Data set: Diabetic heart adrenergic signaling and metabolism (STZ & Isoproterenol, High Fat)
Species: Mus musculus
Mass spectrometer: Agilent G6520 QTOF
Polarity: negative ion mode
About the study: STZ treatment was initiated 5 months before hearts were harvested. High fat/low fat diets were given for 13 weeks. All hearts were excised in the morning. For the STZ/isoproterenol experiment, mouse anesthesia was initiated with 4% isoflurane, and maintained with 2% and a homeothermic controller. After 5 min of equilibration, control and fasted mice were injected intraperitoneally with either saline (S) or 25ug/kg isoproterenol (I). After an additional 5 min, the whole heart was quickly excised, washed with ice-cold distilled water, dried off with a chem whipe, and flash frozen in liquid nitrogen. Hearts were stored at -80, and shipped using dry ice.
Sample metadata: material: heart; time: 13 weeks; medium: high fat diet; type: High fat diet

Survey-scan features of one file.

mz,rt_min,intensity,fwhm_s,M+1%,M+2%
347.028,23.97,1.5e3,9,-,-
96.963,23.97,8.5e2,18,-,-
272.869,24.02,3.0e3,243,-,-
398.846,24.02,1.1e3,13,-,-
111.001,24.02,9.5e2,29,-,-
344.992,24.04,2.7e3,12,-,-
376.927,24.06,1.2e3,12,-,-
398.934,24.06,9.2e2,13,-,-
343.983,24.07,8.4e2,12,-,-
314.888,24.09,9.7e2,21,-,-
294.980,24.14,8.6e2,30,-,-
314.892,24.22,1.1e3,17,-,-
983.962,24.22,9.6e2,27,-,-
366.872,24.24,9.7e2,23,-,-
440.853,24.27,1.1e3,57,-,-
330.900,24.27,9.7e2,8,-,-
214.902,24.29,1.9e3,58,-,-
318.869,24.34,9.3e2,68,-,-
274.867,24.46,1.8e3,203,-,-
116.952,24.47,1.4e3,43,-,-
352.842,24.51,1.4e3,35,32,31
329.469,24.51,1.3e3,18,-,-
357.072,24.51,8.3e2,58,-,-
293.876,24.52,1.6e3,33,-,-
347.477,24.52,8.8e2,15,-,-
210.987,24.52,8.4e2,16,-,-
261.001,24.54,2.4e3,16,-,-
290.984,24.54,1.6e3,16,-,-
312.982,24.54,1.3e3,12,-,-
347.032,24.54,1.3e3,14,-,-
370.851,24.54,1.2e3,34,-,-
269.504,24.56,3.3e3,16,24,-
299.487,24.56,2.6e3,18,38,-
162.068,24.56,1.2e3,9,-,-
504.000,24.56,1.0e3,15,40,-
238.506,24.56,9.3e2,13,-,-
599.986,24.57,2.3e3,14,-,-
506.007,24.57,1.9e3,15,31,-
114.996,24.57,1.0e3,17,-,-
643.991,24.57,8.8e2,13,-,-
541.986,24.57,8.7e2,14,-,-
659.949,24.57,8.1e2,14,-,-
500.001,24.59,3.8e3,15,24,20
581.974,24.59,3.0e3,14,26,-
266.075,24.59,2.5e3,15,18,-
677.961,24.59,1.5e3,15,-,-
342.467,24.59,1.5e3,14,-,-
372.953,24.59,1.4e3,28,-,-
625.982,24.59,1.2e3,13,-,-
172.514,24.61,3.8e3,15,-,-
294.874,24.61,1.5e3,26,-,-
562.000,24.61,1.4e3,16,-,-
78.953,24.61,1.4e3,18,-,-
925.106,24.61,1.1e3,8,33,-
418.059,24.61,1.1e3,17,-,-
290.482,24.62,4.3e3,16,23,-
338.475,24.62,3.0e3,20,30,-
206.056,24.62,3.0e3,17,-,-
312.485,24.62,2.5e3,14,-,-
251.495,24.62,1.4e3,15,-,-
563.968,24.62,9.2e2,13,-,-
382.083,24.64,2.9e3,19,-,-
377.463,24.64,1.3e3,20,-,-
260.908,24.64,1.1e3,17,-,-
250.044,24.64,1.1e3,19,-,-
238.504,24.64,1.1e3,15,-,-
261.500,24.65,1.2e3,9,-,-
442.048,24.65,9.4e2,17,-,-
749.221,24.69,9.3e2,10,-,-
330.899,24.74,9.2e2,29,-,-
311.893,24.77,1.1e3,36,-,-
156.936,24.79,1.4e3,55,-,-
311.888,24.79,8.2e2,20,-,-
138.931,24.87,1.1e3,58,-,-
318.870,24.89,9.6e2,23,-,-
440.852,24.94,1.0e3,48,-,-
350.840,25.00,8.3e2,11,-,-
293.875,25.05,1.2e3,16,-,-
366.870,25.07,9.3e2,27,-,-
347.023,25.09,9.6e2,41,-,-
983.962,25.10,1.0e3,121,-,-
136.928,25.12,4.1e3,291,-,-
283.249,25.12,1.2e3,28,-,-
652.020,25.14,1.5e3,10,-,-
828.960,25.14,8.3e2,56,-,-
441.998,25.17,1.4e3,10,-,-
156.937,25.17,1.3e3,14,-,-
318.870,25.19,1.1e3,91,-,-
276.917,25.20,8.6e2,34,-,-
1121.983,25.24,9.6e2,16,-,-
808.083,25.27,1.1e3,13,-,-
1121.980,25.30,9.4e2,261,-,-
138.930,25.32,1.0e3,103,-,-
330.901,25.33,1.1e3,13,-,-
194.909,25.35,2.0e3,15,-,-
314.889,25.37,1.1e3,75,-,-
398.844,25.37,8.1e2,84,-,-
366.869,25.47,9.3e2,40,-,-
293.876,25.50,1.1e3,76,-,-
311.893,25.52,1.1e3,34,-,-
214.902,25.55,2.1e3,84,-,-
316.867,25.55,8.6e2,21,-,-
372.950,25.55,8.5e2,15,-,-
173.947,25.58,2.0e3,142,-,-
174.944,25.60,2.0e3,208,-,-
283.248,25.62,9.7e2,39,-,-
311.890,25.62,8.7e2,9,-,-
330.894,25.63,1.0e3,17,-,-
230.903,25.65,1.1e3,13,-,-
196.893,25.68,1.8e3,147,-,-
335.886,25.68,1.7e3,186,-,-
337.882,25.70,1.9e3,225,-,-
398.845,25.70,8.5e2,14,-,-
155.937,25.73,1.7e3,235,-,-
330.901,25.75,1.1e3,19,-,-
294.876,25.78,9.4e2,17,-,-
364.872,25.80,1.8e3,136,-,-
983.968,25.80,9.2e2,10,-,-
230.901,25.82,8.4e2,5,-,-
116.953,25.83,1.8e3,116,-,-
194.907,25.85,1.8e3,6,-,-
259.907,25.85,1.7e3,139,-,-
281.231,25.85,1.2e3,11,-,-
335.885,25.91,1.6e3,42,-,-
311.894,25.93,8.8e2,9,-,-
312.891,25.95,2.3e3,209,-,-
766.055,25.95,1.6e3,11,-,-
371.519,25.98,3.0e3,12,-,-
372.952,25.98,1.5e3,38,-,-
263.993,25.98,8.4e2,20,-,-
313.893,26.00,9.4e2,21,-,-
257.911,26.03,2.4e3,252,-,-
372.020,26.03,1.1e3,10,-,-
559.044,26.03,8.5e2,58,-,-
506.966,26.03,8.4e2,23,-,-
485.967,26.05,1.6e3,11,-,-
274.867,26.06,1.3e3,29,-,-
134.038,26.06,1.0e3,10,-,-
273.868,26.06,8.9e2,30,-,-
456.810,26.06,8.3e2,19,-,-
228.999,26.06,8.1e2,14,-,-
398.843,26.08,1.0e3,38,-,-
347.025,26.08,8.1e2,49,-,-
485.961,26.10,1.4e3,13,-,-
463.957,26.10,9.6e2,12,-,-
312.891,26.11,2.4e3,78,-,-
196.895,26.11,1.3e3,13,-,-
122.959,26.13,1.7e3,271,-,-
527.943,26.13,1.3e3,24,-,-
194.906,26.15,2.2e3,12,-,-
440.852,26.16,1.3e3,63,-,-
294.875,26.16,8.3e2,46,-,-
352.839,26.21,1.0e3,43,-,-
311.890,26.23,9.8e2,57,-,-
330.900,26.23,8.8e2,13,-,-
314.890,26.25,1.1e3,43,-,-
283.251,26.25,1.0e3,31,-,-
313.890,26.25,8.1e2,29,-,-
260.905,26.26,1.3e3,181,-,-
366.875,26.35,9.9e2,6,-,-
275.092,26.35,8.9e2,23,-,-
283.247,26.35,8.8e2,15,-,-
194.901,26.36,2.2e3,8,-,-
314.888,26.38,1.0e3,16,-,-
380.886,26.38,9.7e2,54,-,-
352.843,26.38,8.7e2,9,-,-
247.034,26.45,9.7e2,4,-,-
174.046,26.45,9.4e2,16,-,-
209.920,26.45,8.7e2,10,-,-
330.899,26.46,9.0e2,11,-,-
233.032,26.48,8.6e2,5,-,-
288.895,26.50,4.1e3,145,-,-
198.943,26.50,2.5e3,308,-,-
432.245,26.53,1.3e3,20,-,-
673.323,26.53,9.7e2,7,-,-
268.887,26.53,8.6e2,37,-,-
635.331,26.54,1.3e3,13,-,-
247.029,26.54,9.1e2,12,-,-
665.317,26.54,8.4e2,15,-,-
473.262,26.56,1.4e3,34,-,-
459.280,26.56,1.0e3,10,-,-
515.260,26.56,9.1e2,19,-,-
592.296,26.56,8.3e2,11,-,-
503.257,26.58,1.2e3,36,-,-
727.340,26.58,9.9e2,24,74,77
234.909,26.59,3.9e3,228,-,-
505.246,26.59,9.4e2,10,-,-
682.332,26.59,8.6e2,11,-,-
675.336,26.61,9.3e2,20,-,-
739.337,26.61,8.2e2,14,-,-
671.318,26.61,8.2e2,13,-,-
233.911,26.63,4.0e3,148,-,-
607.353,26.63,1.6e3,22,-,-
488.260,26.63,1.2e3,5,-,-
661.340,26.63,1.2e3,23,-,-
475.273,26.63,1.0e3,13,-,-
709.323,26.63,9.1e2,20,-,-
715.340,26.63,8.4e2,15,-,-
210.918,26.64,2.6e3,106,-,-
487.264,26.64,2.1e3,37,-,-
